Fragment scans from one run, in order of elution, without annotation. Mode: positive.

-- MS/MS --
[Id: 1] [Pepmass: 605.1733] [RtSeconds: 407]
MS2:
128.9495 / 314
133.1025 / 388
148.9604 / 396
199.0923 / 322
250.9697 / 429
251.1211 / 256
283.0981 / 330
291.1305 / 281
308.9134 / 339
317.0857 / 248
371.1617 / 330
386.1645 / 215
387.0842 / 347
388.2480 / 239
407.7056 / 165
428.3719 / 330
464.2296 / 173
495.3035 / 215
501.3324 / 239
502.0367 / 215
531.9689 / 239
537.3868 / 999
538.3985 / 595
539.3895 / 446
540.4174 / 272
560.3954 / 231
593.3081 / 165
603.4074 / 462

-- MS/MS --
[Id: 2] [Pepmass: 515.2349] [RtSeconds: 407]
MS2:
96.9670 / 57
98.8576 / 37
102.9599 / 36
104.9363 / 44
105.0003 / 218
107.0076 / 54
115.0207 / 318
115.0466 / 82
119.0172 / 59
122.1353 / 62
133.0328 / 77
133.0865 / 43
134.0387 / 43
135.0291 / 61
136.8879 / 53
142.8212 / 53
142.9163 / 39
143.0169 / 999
144.0172 / 177
145.0093 / 61
154.8721 / 40
161.0276 / 101
255.1680 / 42
373.1853 / 37
459.1244 / 42
513.3430 / 40

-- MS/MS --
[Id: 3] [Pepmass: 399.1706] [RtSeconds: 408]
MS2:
109.1075 / 999
122.9042 / 213
145.8939 / 82
153.0201 / 82
175.1045 / 491
216.9926 / 753
248.9450 / 82
251.2505 / 213
310.3108 / 606
311.2938 / 606
340.8607 / 311
344.3301 / 671
348.0146 / 508
357.1555 / 999
376.8313 / 327
379.3041 / 295
395.0147 / 344

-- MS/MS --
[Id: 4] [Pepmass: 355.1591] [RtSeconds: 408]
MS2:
156.9921 / 883
173.0746 / 767
285.7292 / 929
312.2561 / 697
338.1829 / 813
353.3442 / 999

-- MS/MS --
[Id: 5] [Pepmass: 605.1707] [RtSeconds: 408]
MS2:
144.9627 / 353
216.9838 / 246
250.9509 / 206
251.9608 / 186
271.1183 / 266
288.8868 / 186
329.0586 / 160
385.1625 / 180
385.2695 / 186
386.1803 / 293
387.1313 / 240
506.0181 / 226
534.7039 / 366
537.3027 / 107
537.3991 / 999
538.3977 / 946
539.3756 / 366
539.4177 / 213
540.3750 / 240
543.7437 / 113
559.4020 / 33
575.2825 / 160
595.1641 / 33
603.4030 / 213

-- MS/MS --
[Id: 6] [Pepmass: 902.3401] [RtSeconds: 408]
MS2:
129.8733 / 208
243.9351 / 160
245.0772 / 200
268.8097 / 184
280.0487 / 144
287.0496 / 184
323.1965 / 132
349.7730 / 168
362.9297 / 172
385.1804 / 999
386.1791 / 260
387.1743 / 196
388.2419 / 747
390.2547 / 140
391.2520 / 136
393.1577 / 216
393.2248 / 148
395.1413 / 212
397.7646 / 136
405.9796 / 172
477.2487 / 152
499.3337 / 140
513.7614 / 144
537.3931 / 636
537.4550 / 140
538.3944 / 671
581.8986 / 152
717.7793 / 180

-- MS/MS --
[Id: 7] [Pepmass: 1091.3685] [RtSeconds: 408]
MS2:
154.0435 / 117
224.8821 / 97
224.9507 / 115
240.9551 / 375
242.9568 / 204
274.0724 / 127
277.9045 / 92
322.8889 / 127
323.8624 / 107
357.1479 / 97
406.1761 / 99
409.1465 / 296
411.1499 / 176
412.1640 / 94
426.7999 / 94
440.1297 / 107
509.1838 / 94
523.1556 / 97
556.2760 / 115
576.6629 / 102
577.1600 / 133
577.3301 / 999
577.8871 / 97
578.3304 / 242
579.3333 / 518
580.3328 / 375
905.1235 / 115
910.6466 / 99

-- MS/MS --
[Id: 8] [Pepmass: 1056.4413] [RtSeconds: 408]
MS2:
537.3935 / 999
538.3972 / 931
539.3953 / 396
540.3945 / 105
541.3971 / 32

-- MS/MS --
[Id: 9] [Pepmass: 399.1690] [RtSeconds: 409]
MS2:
283.2626 / 928
302.2098 / 524
311.2866 / 833
312.3127 / 999
394.2007 / 500
397.2096 / 595

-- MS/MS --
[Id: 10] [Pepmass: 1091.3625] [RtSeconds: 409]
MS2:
184.0675 / 106
188.9399 / 104
240.9574 / 295
242.9558 / 88
281.2927 / 81
289.8826 / 95
302.1337 / 131
322.1280 / 97
340.1919 / 81
371.0779 / 81
403.3056 / 77
409.1480 / 266
410.1421 / 162
411.1455 / 178
467.7275 / 86
497.4015 / 101
522.1643 / 95
538.3874 / 86
576.4772 / 81
577.0077 / 92
577.3343 / 999
577.8829 / 90
578.3421 / 207
579.3350 / 483
580.3398 / 264
593.3817 / 79
627.0861 / 81
653.3415 / 83

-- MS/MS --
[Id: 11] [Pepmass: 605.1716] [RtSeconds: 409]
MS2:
135.0084 / 269
149.0044 / 209
161.1642 / 121
181.0109 / 230
184.8873 / 165
200.9559 / 187
227.0514 / 220
271.3350 / 115
293.1720 / 154
331.9282 / 154
335.0102 / 132
350.9879 / 121
400.0348 / 104
400.3135 / 203
420.3204 / 126
501.2039 / 77
530.5522 / 99
537.1326 / 198
537.3965 / 999
538.2217 / 66
538.4026 / 434
539.4110 / 252
539.6356 / 82
539.7086 / 77
539.8714 / 49
603.6652 / 220

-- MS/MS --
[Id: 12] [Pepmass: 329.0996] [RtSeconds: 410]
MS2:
98.9784 / 421
116.9330 / 430
131.0009 / 377
134.9413 / 298
136.9626 / 386
142.9998 / 166
144.9285 / 412
146.9344 / 272
148.9364 / 386
152.9587 / 219
159.0538 / 219
162.9333 / 543
164.9329 / 377
166.0236 / 333
169.8018 / 473
178.9469 / 324
180.9466 / 999
199.8656 / 298
217.9261 / 263
221.0013 / 482
227.1503 / 333
240.2688 / 272
240.9449 / 359
253.0680 / 456
289.0428 / 228
312.1264 / 237
312.1545 / 350
326.3712 / 263

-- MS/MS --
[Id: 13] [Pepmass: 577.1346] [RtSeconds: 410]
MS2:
161.0252 / 189
164.9150 / 326
168.9368 / 400
180.9305 / 368
184.9035 / 494
186.9434 / 431
188.9415 / 252
223.0951 / 284
224.9480 / 536
238.1879 / 463
240.9614 / 999
242.9575 / 442
243.9509 / 379
261.0838 / 231
346.8309 / 273
361.2637 / 400
363.9128 / 242
373.1588 / 273
391.1520 / 431
409.1490 / 358
409.1757 / 315
411.1464 / 463
463.3002 / 315
495.2643 / 263
522.2825 / 168
557.2064 / 294
575.0159 / 683
575.4050 / 883

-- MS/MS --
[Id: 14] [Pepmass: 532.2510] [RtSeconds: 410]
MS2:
104.9996 / 704
115.0255 / 786
126.9506 / 540
143.0177 / 983
145.0204 / 442
145.0444 / 934
161.0268 / 983
211.1400 / 590
294.9366 / 492
309.0469 / 410
312.2496 / 311
343.1757 / 606
372.8091 / 410
385.1790 / 508
386.1887 / 754
387.2102 / 360
389.8504 / 344
403.1979 / 999
413.1779 / 606
417.8190 / 344
517.1194 / 737
519.6525 / 131
523.1246 / 426

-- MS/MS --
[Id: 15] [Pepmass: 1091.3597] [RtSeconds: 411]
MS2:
150.1216 / 77
220.9393 / 105
226.9492 / 77
232.9553 / 94
233.1224 / 94
240.9607 / 324
242.9566 / 146
298.2029 / 79
373.1474 / 86
378.3672 / 88
407.8310 / 82
409.1448 / 211
410.1528 / 75
411.1465 / 146
412.1672 / 84
425.2190 / 140
465.6982 / 86
535.7361 / 75
537.3745 / 77
538.4113 / 155
576.5587 / 121
577.3344 / 999
577.9262 / 94
578.3339 / 107
579.3328 / 341
580.3210 / 290
849.7036 / 79
1040.6912 / 84

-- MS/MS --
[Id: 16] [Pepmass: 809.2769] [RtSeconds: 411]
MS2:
158.9610 / 439
184.8849 / 599
226.9555 / 453
279.1372 / 533
292.2119 / 573
294.1578 / 613
309.2814 / 613
310.8725 / 533
317.1997 / 520
345.0992 / 560
369.3357 / 560
383.1752 / 480
386.9948 / 480
402.7904 / 439
403.0940 / 533
469.8219 / 493
533.1320 / 453
534.7186 / 466
537.3821 / 400
537.4131 / 999
539.3826 / 466
546.9980 / 533
547.0679 / 413
689.9182 / 613
760.5226 / 613
783.3818 / 439
807.4729 / 506
807.7538 / 640

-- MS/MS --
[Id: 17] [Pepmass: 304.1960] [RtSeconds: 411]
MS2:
128.1464 / 414
176.9717 / 333
180.9467 / 270
212.2369 / 999
247.1352 / 171
249.7389 / 144
262.1430 / 261
291.1956 / 423

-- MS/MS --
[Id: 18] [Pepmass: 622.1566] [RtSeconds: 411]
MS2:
160.9750 / 471
164.0192 / 537
170.9303 / 424
173.0801 / 396
188.9436 / 490
240.9633 / 820
241.9532 / 377
242.9518 / 999
341.1582 / 415
364.2433 / 443
383.1790 / 434
383.8962 / 386
388.0017 / 339
390.1727 / 330
412.1441 / 500
413.1577 / 481
418.9833 / 396
532.3234 / 405
534.3452 / 368
537.3881 / 339
538.3949 / 462
541.0978 / 405
563.7183 / 443
573.1420 / 434
578.3327 / 500
580.3473 / 330
581.3282 / 349
620.4653 / 339

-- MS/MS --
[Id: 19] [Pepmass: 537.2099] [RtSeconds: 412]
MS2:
98.0362 / 594
101.0564 / 594
143.0116 / 567
144.0799 / 783
187.0912 / 594
200.9220 / 769
202.8648 / 621
216.9831 / 904
253.0141 / 621
256.2248 / 594
262.7102 / 661
289.2694 / 621
320.2374 / 742
369.2151 / 985
370.1973 / 742
385.1709 / 999
393.9397 / 580
396.4838 / 648
397.3125 / 702
420.1571 / 729
422.1952 / 607
451.3997 / 594
459.3672 / 594
462.8375 / 634
475.3292 / 621
522.7737 / 769
525.0240 / 837
530.4145 / 661

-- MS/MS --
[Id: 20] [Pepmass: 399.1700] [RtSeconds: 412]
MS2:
149.1234 / 563
223.8359 / 726
227.9759 / 781
229.7765 / 999
303.1377 / 672
311.2964 / 672
339.3847 / 581
356.2085 / 182
362.9071 / 744
377.2644 / 545

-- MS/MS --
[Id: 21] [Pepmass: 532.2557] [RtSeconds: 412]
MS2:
111.1187 / 389
114.9976 / 441
115.0224 / 411
127.1569 / 309
143.0203 / 999
144.0205 / 382
145.0179 / 279
175.1441 / 323
216.9898 / 294
235.0101 / 264
235.9997 / 250
253.7903 / 242
258.8534 / 279
297.0421 / 360
334.7260 / 264
353.0116 / 264
353.1031 / 419
385.1917 / 220
403.1816 / 228
409.1555 / 309
417.2127 / 316
429.3285 / 250
465.2298 / 492
482.3934 / 140
486.1863 / 250
488.3083 / 242
493.3525 / 235
530.3228 / 206

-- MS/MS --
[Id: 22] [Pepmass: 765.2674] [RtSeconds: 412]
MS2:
122.9285 / 406
150.9811 / 393
151.0569 / 221
151.0765 / 172
184.8947 / 338
240.9603 / 221
250.1745 / 289
251.1878 / 241
352.9106 / 262
362.7669 / 193
412.8500 / 386
414.2180 / 186
467.2840 / 179
537.3918 / 999
538.4020 / 365
539.1130 / 255
539.4319 / 248
569.3076 / 289
577.3039 / 179
615.4825 / 227
646.5378 / 255
676.2950 / 221
681.9321 / 214
695.4596 / 179
700.9605 / 200
740.7395 / 248
743.2062 / 193
761.4443 / 179

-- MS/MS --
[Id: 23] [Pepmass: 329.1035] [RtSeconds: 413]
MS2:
110.9258 / 607
125.8385 / 548
128.9881 / 431
134.9379 / 411
136.9322 / 382
136.9509 / 421
140.9343 / 519
143.0045 / 607
160.9948 / 421
162.9361 / 372
163.9477 / 500
164.9329 / 382
166.9403 / 441
172.8679 / 401
174.9308 / 588
180.9462 / 999
182.9387 / 833
184.9399 / 568
196.9248 / 382
202.9697 / 392
216.9810 / 441
221.9817 / 470
225.1330 / 509
232.9885 / 558
238.9655 / 431
259.0328 / 382
274.9135 / 401
311.1741 / 519

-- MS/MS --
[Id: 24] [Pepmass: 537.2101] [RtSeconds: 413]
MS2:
186.8273 / 284
205.0535 / 361
207.8330 / 438
210.9780 / 338
216.9862 / 315
234.9910 / 591
259.9305 / 330
287.0465 / 338
289.0699 / 323
298.0344 / 300
303.1967 / 300
312.0103 / 315
315.0128 / 292
322.6747 / 323
337.7003 / 346
369.2094 / 999
370.2131 / 400
370.9820 / 353
385.1705 / 561
392.3338 / 307
404.1854 / 361
439.8129 / 353
475.7069 / 315
479.3428 / 400
482.0876 / 338
494.6577 / 407
498.9874 / 323
512.0717 / 330

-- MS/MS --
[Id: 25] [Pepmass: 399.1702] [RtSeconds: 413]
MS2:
156.1355 / 469
204.2534 / 408
243.0719 / 714
267.1255 / 224
275.0819 / 102
276.1260 / 734
283.2584 / 591
284.1472 / 571
300.2771 / 102
311.2935 / 999
312.1369 / 694
342.0593 / 469
361.2296 / 489
376.1443 / 387
396.4325 / 367

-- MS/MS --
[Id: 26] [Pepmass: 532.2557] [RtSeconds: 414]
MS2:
105.0057 / 237
107.9610 / 177
115.0252 / 409
116.0265 / 242
143.0173 / 999
144.0250 / 192
146.0167 / 242
147.0430 / 222
161.0252 / 197
200.8600 / 161
227.0154 / 207
235.0010 / 207
271.0564 / 151
297.0337 / 156
298.2234 / 197
299.0592 / 161
300.0685 / 151
354.1269 / 192
369.2016 / 182
385.1762 / 187
409.1607 / 217
410.1733 / 182
425.2106 / 192
437.2871 / 172
495.4016 / 161
497.2412 / 207
520.3921 / 222
529.3563 / 242

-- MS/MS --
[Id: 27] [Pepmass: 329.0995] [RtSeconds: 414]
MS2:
116.9265 / 224
126.9820 / 520
136.9346 / 459
144.9389 / 377
145.9205 / 387
156.9598 / 398
158.0313 / 418
162.9402 / 999
164.9252 / 449
166.9285 / 571
180.9412 / 408
192.9512 / 306
208.9823 / 479
216.9857 / 347
217.9816 / 418
218.9822 / 255
219.0529 / 479
222.9554 / 296
230.9934 / 510
232.9886 / 275
234.9919 / 296
240.0128 / 510
246.9786 / 255
247.0068 / 408
285.1545 / 214
291.0562 / 367
327.0871 / 367
327.3787 / 449

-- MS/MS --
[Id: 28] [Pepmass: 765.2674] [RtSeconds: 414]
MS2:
189.0920 / 611
225.0943 / 555
239.2395 / 685
250.1731 / 611
255.1143 / 648
260.8266 / 685
279.0972 / 870
306.2958 / 666
325.0852 / 444
330.9861 / 148
331.0693 / 592
331.3048 / 352
362.2750 / 537
375.8240 / 296
430.4221 / 93
449.1446 / 703
451.7847 / 999
495.4547 / 500
537.3798 / 833
538.3901 / 796
539.4044 / 666
577.3423 / 481
667.9718 / 240
696.4732 / 389
724.3482 / 537
761.4556 / 518
761.5269 / 315
763.5494 / 426

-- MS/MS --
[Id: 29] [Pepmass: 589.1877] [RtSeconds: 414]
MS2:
141.0477 / 754
184.8846 / 403
189.1112 / 754
197.1959 / 999
229.1223 / 964
245.0058 / 491
263.1298 / 386
286.2041 / 456
311.2760 / 789
359.1333 / 754
371.1622 / 666
383.2841 / 526
429.2585 / 333
466.2092 / 544
475.2722 / 473
477.9669 / 438
478.0931 / 473
489.3909 / 946
507.3178 / 596
521.7959 / 754
528.3311 / 456
534.2858 / 403
561.4096 / 666
584.6293 / 351
587.1489 / 403

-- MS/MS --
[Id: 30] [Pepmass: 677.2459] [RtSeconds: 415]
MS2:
115.1129 / 333
129.9574 / 489
144.9269 / 458
199.0897 / 333
280.3121 / 375
310.3111 / 343
311.2734 / 406
330.7941 / 406
338.1502 / 427
343.2123 / 468
363.1960 / 364
371.1621 / 479
421.1450 / 343
432.0712 / 437
438.1990 / 333
446.1758 / 541
448.9463 / 385
481.2707 / 583
501.3508 / 416
538.3965 / 999
540.3940 / 375
546.1747 / 385
556.1545 / 541
569.3124 / 406
609.3458 / 364
616.3668 / 406
626.7222 / 354
674.2620 / 416

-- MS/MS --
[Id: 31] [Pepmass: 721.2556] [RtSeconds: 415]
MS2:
104.9914 / 474
135.9999 / 576
179.1067 / 542
194.1418 / 322
234.1566 / 508
252.8907 / 592
296.9050 / 407
324.2424 / 389
339.8799 / 559
355.4240 / 85
359.1219 / 440
371.1736 / 542
389.2059 / 288
426.9853 / 728
447.7074 / 237
495.2642 / 338
537.3701 / 999
547.2025 / 491
596.1288 / 508
605.4904 / 576
606.8281 / 389
607.0193 / 542
676.9468 / 356
704.3370 / 322
708.3094 / 322
715.5368 / 220
721.2500 / 677

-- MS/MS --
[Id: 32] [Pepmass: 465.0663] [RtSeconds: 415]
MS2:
158.9534 / 340
213.0519 / 469
218.1289 / 265
228.0511 / 258
239.9912 / 347
245.0369 / 306
255.2319 / 258
257.0507 / 557
269.0377 / 265
270.0513 / 258
273.1476 / 285
279.0963 / 340
283.0746 / 285
285.0383 / 537
287.0667 / 326
297.0370 / 938
308.0923 / 279
311.0372 / 292
348.0966 / 272
353.1004 / 999
356.1349 / 292
361.2749 / 258
385.2816 / 292
409.1709 / 639
410.1565 / 285
442.1658 / 360
462.4009 / 306
463.2958 / 272

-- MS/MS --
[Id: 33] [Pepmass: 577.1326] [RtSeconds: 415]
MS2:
163.0596 / 295
170.9370 / 140
175.0045 / 190
188.9345 / 185
188.9716 / 160
204.0060 / 225
214.9775 / 300
215.1176 / 225
217.0896 / 155
227.1623 / 280
240.9602 / 999
241.0437 / 130
242.9544 / 480
252.1032 / 160
254.1678 / 250
256.9198 / 215
282.2816 / 210
323.9845 / 155
406.9630 / 105
409.1456 / 305
409.1511 / 400
410.1531 / 130
413.1089 / 135
427.3062 / 150
477.7009 / 190
516.4178 / 175
532.4058 / 170
575.4139 / 330

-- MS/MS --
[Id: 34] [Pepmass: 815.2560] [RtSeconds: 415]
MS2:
161.0277 / 145
184.8885 / 101
228.1653 / 118
288.8837 / 149
316.3564 / 91
352.8958 / 122
370.2080 / 111
385.1761 / 98
390.8135 / 118
412.1427 / 132
416.3148 / 125
439.3747 / 169
456.1991 / 108
456.8455 / 64
497.2327 / 142
537.3907 / 999
538.4047 / 101
538.4756 / 125
539.3998 / 122
540.4047 / 172
540.6670 / 78
568.7238 / 135
615.2408 / 125
666.3832 / 138
680.4830 / 91
811.5652 / 71
811.5978 / 115
813.4103 / 91

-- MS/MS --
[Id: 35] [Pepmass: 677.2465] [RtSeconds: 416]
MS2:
158.9632 / 310
175.9456 / 345
184.8816 / 336
239.0176 / 292
239.1222 / 530
294.9053 / 398
328.1133 / 327
335.0134 / 557
345.3834 / 283
377.2099 / 336
381.3962 / 354
391.0807 / 327
398.1140 / 283
421.1690 / 327
444.3569 / 230
445.1795 / 415
481.2763 / 292
482.3973 / 265
502.2732 / 230
523.0873 / 336
535.4542 / 371
537.3870 / 451
538.3954 / 999
539.3853 / 283
581.2985 / 354
586.5889 / 424
589.4315 / 389
674.4628 / 283

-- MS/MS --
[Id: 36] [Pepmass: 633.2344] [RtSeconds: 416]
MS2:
156.9521 / 935
180.9383 / 701
211.9618 / 914
257.0919 / 850
278.1202 / 680
332.7550 / 765
343.1309 / 808
346.6866 / 786
346.7793 / 999
359.2045 / 808
362.1982 / 531
418.8767 / 701
437.2031 / 935
437.2188 / 871
454.1732 / 531
472.7938 / 786
514.3434 / 574
543.4559 / 914
557.6521 / 552
558.0987 / 637
558.8042 / 531
562.0693 / 701
564.0151 / 829
575.5880 / 914
581.6536 / 956
586.6467 / 935
590.5723 / 659
631.7139 / 595

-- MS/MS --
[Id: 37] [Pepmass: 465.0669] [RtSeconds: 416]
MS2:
119.0862 / 256
146.9222 / 261
157.0668 / 230
181.8873 / 298
223.1513 / 241
229.0498 / 188
257.0320 / 439
269.0447 / 204
270.0445 / 230
273.0355 / 194
284.0194 / 241
285.0481 / 361
286.0388 / 377
297.0422 / 377
299.0468 / 450
300.0509 / 230
311.0613 / 502
322.0097 / 214
322.0840 / 209
326.0544 / 209
335.0844 / 241
339.0875 / 230
353.0975 / 999
354.1012 / 884
372.4282 / 199
407.4565 / 220
409.1663 / 282
410.1772 / 293

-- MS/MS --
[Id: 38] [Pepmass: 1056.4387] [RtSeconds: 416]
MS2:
537.3931 / 999
538.3968 / 991
539.3937 / 452
540.3945 / 131
541.4009 / 35

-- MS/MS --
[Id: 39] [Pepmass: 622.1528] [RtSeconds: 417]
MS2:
167.0147 / 348
168.9338 / 295
192.9593 / 426
198.9716 / 321
222.9670 / 278
223.9786 / 417
240.9585 / 391
241.9590 / 339
242.9575 / 521
265.9522 / 400
365.0902 / 295
409.1454 / 521
410.1487 / 947
411.1449 / 339
419.1415 / 313
459.2047 / 287
537.3867 / 999
537.6764 / 339
538.3914 / 330
577.3267 / 435
579.2753 / 408
579.3423 / 348
580.6029 / 313
618.4185 / 426
619.3740 / 287
619.4830 / 391
620.2759 / 391
620.4024 / 356

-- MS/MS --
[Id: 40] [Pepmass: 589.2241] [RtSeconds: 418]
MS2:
180.9838 / 999
201.1137 / 738
230.9332 / 565
249.8359 / 847
280.9486 / 369
280.9853 / 565
287.8762 / 586
309.3193 / 716
343.2562 / 695
345.3205 / 760
364.3870 / 956
369.8094 / 738
375.2295 / 782
376.3407 / 825
416.7246 / 933
416.7693 / 825
436.2841 / 695
441.3203 / 977
459.3113 / 695
475.2333 / 825
488.8841 / 695
514.3795 / 695
522.6548 / 413
533.2183 / 803
545.3784 / 912
578.6814 / 630
586.2610 / 586
589.2188 / 912

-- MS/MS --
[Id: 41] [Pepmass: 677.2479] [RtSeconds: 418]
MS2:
135.1192 / 339
181.0535 / 403
184.8870 / 403
217.9523 / 403
221.0197 / 284
230.9785 / 367
243.9505 / 376
244.1713 / 367
251.7996 / 394
261.0513 / 348
301.0757 / 385
345.2502 / 376
378.2310 / 321
398.1854 / 238
403.1252 / 257
421.1690 / 330
444.4030 / 330
446.8566 / 284
537.3857 / 999
537.4548 / 422
538.4007 / 871
539.3575 / 312
539.3950 / 697
550.4517 / 559
553.3974 / 284
554.1514 / 358
586.3671 / 339
643.9127 / 532

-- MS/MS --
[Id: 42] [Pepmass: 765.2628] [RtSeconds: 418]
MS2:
135.0023 / 735
156.9546 / 588
171.1346 / 632
171.2231 / 353
187.1509 / 661
201.1306 / 353
202.8929 / 353
233.0673 / 543
249.1569 / 529
251.1242 / 500
379.9050 / 470
385.1718 / 543
427.7089 / 529
447.3490 / 411
537.3917 / 999
538.3934 / 646
539.3858 / 455
547.0297 / 338
563.9441 / 323
577.3177 / 441
580.0371 / 367
582.3594 / 353
599.8561 / 778
676.4231 / 588
683.5072 / 500
721.5859 / 382
742.0015 / 558
763.5154 / 411

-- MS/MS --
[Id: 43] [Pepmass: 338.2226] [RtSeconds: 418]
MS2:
134.0986 / 532
135.1146 / 423
144.9674 / 999
216.9867 / 315
234.9885 / 510
238.1507 / 423
275.8446 / 54
295.2267 / 467

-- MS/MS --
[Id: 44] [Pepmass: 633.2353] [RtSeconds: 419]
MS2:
99.0495 / 562
122.1022 / 734
158.9731 / 562
203.9431 / 796
206.1004 / 453
208.9733 / 453
219.0024 / 593
226.9490 / 640
228.9833 / 624
240.0278 / 734
252.9535 / 780
298.0338 / 453
331.1266 / 734
361.7965 / 624
385.1676 / 578
423.1520 / 749
466.4791 / 718
468.1312 / 531
487.2965 / 468
500.4947 / 406
516.6115 / 437
537.3838 / 546
545.4199 / 562
546.4104 / 531
571.0603 / 999
587.3985 / 500
631.0883 / 531
631.4583 / 421

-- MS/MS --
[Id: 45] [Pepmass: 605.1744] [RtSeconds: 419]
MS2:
167.0506 / 126
238.9959 / 122
241.0186 / 139
310.3175 / 185
327.1080 / 101
337.9155 / 173
353.1980 / 122
358.7630 / 131
367.6919 / 211
369.2066 / 156
374.2853 / 152
385.1676 / 110
408.2360 / 93
463.2693 / 160
480.7504 / 198
537.3865 / 999
538.3947 / 303
538.4359 / 173
539.3664 / 152
539.4017 / 236
539.4340 / 126
540.4036 / 126
540.4172 / 164
547.2985 / 122
554.7369 / 194
603.3559 / 228
603.4017 / 148
603.4341 / 177

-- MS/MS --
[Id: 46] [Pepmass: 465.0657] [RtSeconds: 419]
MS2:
132.1078 / 149
158.9631 / 167
229.0425 / 247
269.0443 / 153
276.0692 / 164
279.0900 / 193
285.0385 / 541
286.0369 / 312
295.0706 / 167
297.0369 / 999
299.0586 / 229
303.0506 / 243
309.0418 / 160
309.1021 / 167
311.0583 / 171
321.0695 / 261
322.0737 / 164
337.0709 / 189
339.0889 / 240
340.0865 / 200
341.1043 / 258
349.2295 / 153
353.0988 / 450
354.1017 / 193
406.1958 / 167
410.1689 / 171
411.1889 / 160
422.1946 / 207

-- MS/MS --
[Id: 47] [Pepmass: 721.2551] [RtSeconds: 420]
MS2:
107.9732 / 960
117.0921 / 568
136.9530 / 333
162.0468 / 783
194.9298 / 568
201.8622 / 666
227.1229 / 862
227.9605 / 705
228.9532 / 744
242.9070 / 705
251.1304 / 725
262.8582 / 920
371.1628 / 646
372.1514 / 607
390.2504 / 568
403.1570 / 607
429.2123 / 666
447.2603 / 999
473.7720 / 666
501.0336 / 509
517.7339 / 646
537.3924 / 823
539.3664 / 627
580.3100 / 901
585.4466 / 313
624.4213 / 529
703.6757 / 568
719.4610 / 607

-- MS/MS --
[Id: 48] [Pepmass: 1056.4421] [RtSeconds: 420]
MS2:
537.3935 / 999
538.3976 / 925
539.3949 / 369
540.3940 / 118
541.3969 / 35

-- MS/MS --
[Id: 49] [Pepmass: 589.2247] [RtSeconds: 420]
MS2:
119.0971 / 410
121.0665 / 927
164.9992 / 517
175.9508 / 678
201.1561 / 785
252.8777 / 856
262.1619 / 767
283.2758 / 713
285.0063 / 963
289.9635 / 553
316.0411 / 606
393.2226 / 606
407.1995 / 428
416.2088 / 375
417.2611 / 571
441.3037 / 410
478.9328 / 696
509.1882 / 535
525.2972 / 892
543.5626 / 464
545.3784 / 500
559.0159 / 981
565.3677 / 731
586.4587 / 589
586.5318 / 553
586.9987 / 999
587.3915 / 856
587.4327 / 749

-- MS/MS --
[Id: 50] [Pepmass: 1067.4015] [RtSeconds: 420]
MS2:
158.9733 / 170
184.8897 / 96
216.9222 / 93
333.2780 / 125
337.8571 / 98
354.2614 / 141
372.3245 / 93
399.1670 / 112
435.1707 / 93
481.0432 / 122
522.9507 / 125
537.3915 / 165
539.4084 / 162
551.4037 / 244
552.4127 / 109
553.2242 / 96
553.3666 / 999
553.9594 / 122
554.3793 / 462
555.2743 / 324
555.3621 / 351
556.2958 / 101
556.3570 / 109
557.2903 / 109
616.0450 / 93
623.1889 / 106
770.4716 / 93
925.4568 / 104

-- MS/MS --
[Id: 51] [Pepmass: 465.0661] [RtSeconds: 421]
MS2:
167.0790 / 224
208.1542 / 228
223.2376 / 242
230.0539 / 260
241.0435 / 251
244.0345 / 233
257.0448 / 237
282.0539 / 269
291.0796 / 224
293.1103 / 219
296.0925 / 224
297.0445 / 534
298.0453 / 488
311.0851 / 456
322.0382 / 233
323.0963 / 315
324.0532 / 484
325.1028 / 292
336.0633 / 265
339.0875 / 479
341.1041 / 237
351.0878 / 999
352.0887 / 342
353.0978 / 698
367.1275 / 228
407.1459 / 557
409.1612 / 347
410.1553 / 374

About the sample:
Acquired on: maXis
Sample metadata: material: natural product library compound MLS001146603; run type: standard; method: Bruker maXis qTOF, positive ESI, C18 reversed phase LC-MS/MS
Project: NIH Natural Products Library
